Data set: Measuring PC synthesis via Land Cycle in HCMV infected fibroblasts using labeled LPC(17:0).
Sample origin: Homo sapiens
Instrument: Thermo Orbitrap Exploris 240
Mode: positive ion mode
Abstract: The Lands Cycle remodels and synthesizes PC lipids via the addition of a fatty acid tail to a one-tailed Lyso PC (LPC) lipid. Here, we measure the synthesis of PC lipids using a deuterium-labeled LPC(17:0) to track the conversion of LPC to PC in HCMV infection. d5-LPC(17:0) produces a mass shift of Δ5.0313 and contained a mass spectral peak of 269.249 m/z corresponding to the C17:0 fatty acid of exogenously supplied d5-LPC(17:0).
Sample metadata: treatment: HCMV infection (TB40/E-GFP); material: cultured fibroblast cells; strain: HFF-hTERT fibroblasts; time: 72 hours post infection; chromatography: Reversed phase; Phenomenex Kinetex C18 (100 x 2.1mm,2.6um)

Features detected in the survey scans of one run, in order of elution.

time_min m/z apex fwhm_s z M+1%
8.25 900.650 9.6e4 3 - -
8.26 781.648 8.6e5 10 - -
8.26 775.668 7.8e5 10 1 58
8.26 1160.799 2.2e5 5 1 75
8.27 826.686 5.9e5 12 - -
8.27 852.646 3.5e5 15 - -
8.27 810.636 2.5e5 17 1 53
8.27 823.639 1.9e5 27 - -
8.27 564.571 1.6e5 4 - -
8.27 687.200 1.4e5 9 - -
8.27 797.649 1.3e5 6 - -
8.27 795.570 9.0e4 6 - -
8.28 603.572 4.4e5 6 1 45
8.28 608.527 3.2e5 6 1 49
8.28 568.535 3.0e5 4 - -
8.28 687.665 2.6e5 6 1 51
8.28 668.619 2.2e5 6 - -
8.28 619.469 2.1e5 4 - -
8.28 640.587 1.7e5 3 - -
8.28 726.641 1.3e5 4 - -
8.28 647.503 1.0e5 6 - -
8.28 699.255 9.5e4 5 - -
8.28 848.668 9.0e4 5 - -
8.30 790.572 8.6e5 6 1 42
8.30 812.554 2.9e5 5 - -
8.31 1150.818 5.4e5 4 1 75
8.31 1172.799 3.6e5 5 1 90
8.31 857.678 2.7e5 15 - -
8.31 877.636 1.9e5 9 - -
8.31 876.586 1.6e5 4 - -
8.31 327.289 1.4e5 5 - -
8.31 424.218 8.9e4 10 - -
8.33 756.590 7.8e5 11 1 53
8.33 660.556 1.1e5 4 - -
8.33 341.269 1.1e5 34 - -
8.33 210.121 9.1e4 11 - -
8.33 800.554 8.2e4 6 - -
8.34 786.681 7.5e5 5 - -
8.34 824.613 5.9e5 13 - -
8.34 636.556 4.4e5 6 1 46
8.34 904.655 3.7e5 12 - -
8.34 847.623 1.0e5 19 - -
8.34 660.489 9.6e4 15 - -
8.35 641.511 3.2e5 6 1 41
8.35 720.650 2.7e5 6 - -
8.35 851.639 2.3e5 10 - -
8.35 793.591 1.9e5 7 - -
8.35 588.511 1.6e5 34 - -
8.35 892.600 1.3e5 10 - -
8.35 426.319 1.2e5 8 - -
8.37 576.571 9.8e5 4 1 42
8.37 696.613 7.3e5 5 1 36
8.37 636.592 6.4e5 4 1 42
8.37 841.650 6.3e5 16 - -
8.37 1215.992 5.5e5 3 1 86
8.37 786.637 5.3e5 16 - -
8.37 594.582 4.1e5 4 - -
8.37 597.509 3.7e5 5 - -
8.37 822.636 3.4e5 22 - -
8.37 601.520 2.8e5 6 - -
8.37 598.512 2.7e5 3 - -
8.37 920.643 2.7e5 11 - -
8.37 897.634 2.2e5 15 1 66
8.37 616.563 2.0e5 5 - -
8.37 836.166 1.9e5 7 - -
8.37 702.542 1.4e5 6 - -
8.37 878.640 1.4e5 6 - -
8.37 965.623 1.3e5 10 - -
8.38 903.652 7.8e5 11 - -
8.38 637.624 5.4e5 4 - -
8.38 641.546 5.3e5 5 1 46
8.38 839.679 2.6e5 11 1 54
8.38 810.671 2.2e5 6 - -
8.38 858.680 2.2e5 10 - -
8.38 894.627 1.9e5 11 - -
8.38 537.535 1.4e5 53 - -
8.38 601.486 1.3e5 26 - -
8.38 560.479 1.3e5 29 - -
8.38 363.157 8.6e4 5 - -
8.38 872.732 8.2e4 11 - -
8.39 798.637 8.5e5 19 1 51
8.39 629.511 7.1e5 7 1 43
8.39 812.697 6.4e5 4 - -
8.39 830.707 2.6e5 3 - -
8.39 629.587 2.5e5 8 1 60
8.39 669.577 2.2e5 4 - -
8.39 1245.027 2.1e5 3 - -
8.39 464.373 1.3e5 33 - -
8.39 467.262 8.7e4 11 - -
8.41 899.801 8.0e5 3 1 59
8.41 745.593 6.5e5 8 - -
8.41 708.649 5.6e5 7 1 63
8.41 618.618 5.1e5 3 1 35
8.41 589.519 4.1e5 6 1 56
8.41 864.669 3.5e5 4 - -
8.41 313.274 3.1e5 6 - -
8.41 836.637 3.1e5 4 - -
8.41 971.640 2.0e5 11 - -
8.41 888.650 1.7e5 4 - -
8.41 885.785 1.7e5 3 - -
8.41 921.646 1.2e5 11 - -
8.42 766.571 4.3e5 9 1 58
8.42 845.679 3.7e5 18 - -
8.42 663.496 3.4e5 6 1 52
8.42 724.644 3.1e5 5 - -
8.42 893.623 2.4e5 13 - -
8.42 625.540 1.9e5 5 - -
8.42 834.598 1.7e5 8 - -
8.42 825.656 1.5e5 33 - -
8.42 645.485 1.5e5 6 - -
8.42 628.587 1.3e5 4 - -
8.42 842.687 1.3e5 4 - -
8.42 440.358 1.0e5 18 - -
8.43 670.634 9.7e5 5 1 46
8.43 602.587 8.5e5 7 1 48
8.43 620.597 6.4e5 7 1 49
8.43 648.556 3.7e5 5 1 56
8.43 656.619 2.0e5 4 - -
8.43 850.629 1.5e5 17 - -
8.43 721.717 1.4e5 6 - -
8.43 788.553 8.4e4 4 - -
8.45 732.650 2.3e5 4 - -
8.45 653.511 2.1e5 3 - -
8.45 607.469 1.9e5 3 - -
8.45 653.587 1.6e5 4 - -
8.45 644.633 1.4e5 3 - -
8.45 634.542 1.3e5 8 - -
8.46 551.551 7.9e5 4 1 39
8.46 806.685 3.9e5 4 - -
8.46 925.816 3.2e5 5 1 45
8.46 652.671 2.7e5 4 - -
8.46 822.598 1.9e5 8 1 66
8.47 749.712 2.5e5 3 - -
8.47 619.528 1.1e5 6 - -
8.49 763.728 8.1e5 4 1 46
8.49 684.590 4.7e5 5 1 55
8.49 380.352 3.5e5 5 - -
8.49 866.662 3.3e5 16 1 50
8.49 756.634 1.5e5 6 - -
8.49 766.655 9.7e4 11 - -
8.50 839.699 6.5e5 12 1 62
8.50 579.535 1.8e5 6 - -
8.50 826.570 1.0e5 6 - -
8.50 750.591 8.9e4 5 - -
8.50 770.569 8.8e4 7 - -
8.50 740.558 7.6e4 5 - -
8.51 804.587 3.3e5 6 1 37
8.51 330.305 2.4e5 3 - -
8.51 796.667 1.8e5 15 - -
8.51 641.511 1.5e5 3 - -
8.51 1164.834 1.3e5 3 - -
8.51 720.650 1.3e5 3 - -
8.51 1186.815 1.0e5 4 - -
8.53 582.550 8.3e5 5 1 43
8.53 596.598 7.5e5 4 1 42
8.53 775.640 7.2e5 16 - -
8.53 633.485 3.3e5 5 1 48
8.53 682.634 3.2e5 6 1 59
8.53 325.274 3.1e5 4 - -
8.53 332.321 3.1e5 5 - -
8.53 654.603 3.0e5 4 - -
8.53 339.289 2.6e5 6 - -
8.53 740.656 2.5e5 5 - -
8.53 795.664 1.8e5 8 - -
8.53 687.665 1.7e5 3 - -
8.53 656.563 1.7e5 4 - -
8.53 661.518 1.6e5 4 - -
8.53 661.594 1.4e5 5 - -
8.53 674.571 1.3e5 3 - -
8.53 618.579 1.3e5 3 - -
8.53 988.765 1.2e5 3 - -
8.53 745.687 1.1e5 3 - -
8.54 595.529 2.1e5 4 - -
8.54 494.411 8.9e4 11 - -
8.55 800.697 8.2e5 4 - -
8.55 747.733 5.7e5 4 1 56
8.55 748.527 2.0e5 6 1 57
8.55 716.676 1.8e5 8 - -
8.55 733.718 1.3e5 4 - -
8.55 862.684 7.0e4 7 - -
8.57 773.729 1.9e5 4 - -
8.57 871.693 1.5e5 12 1 45
8.57 928.639 1.2e5 5 - -
8.57 736.527 1.2e5 4 - -
8.58 776.642 2.2e5 15 - -
8.58 891.652 1.9e5 11 1 47
8.58 640.551 8.8e4 10 - -
8.58 221.117 8.7e4 20 - -
8.59 590.587 7.0e5 4 1 35
8.59 608.598 3.4e5 4 1 37
8.59 824.652 3.0e5 30 - -
8.59 622.613 2.3e5 5 1 48
8.59 630.579 2.3e5 4 - -
8.59 782.651 2.1e5 7 1 61
8.59 904.639 1.8e5 6 - -
8.59 666.639 1.6e5 4 1 55
8.59 908.643 8.4e4 11 - -
8.59 722.527 7.0e4 16 - -
8.61 821.678 8.4e5 16 - -
8.61 826.712 4.7e5 4 - -
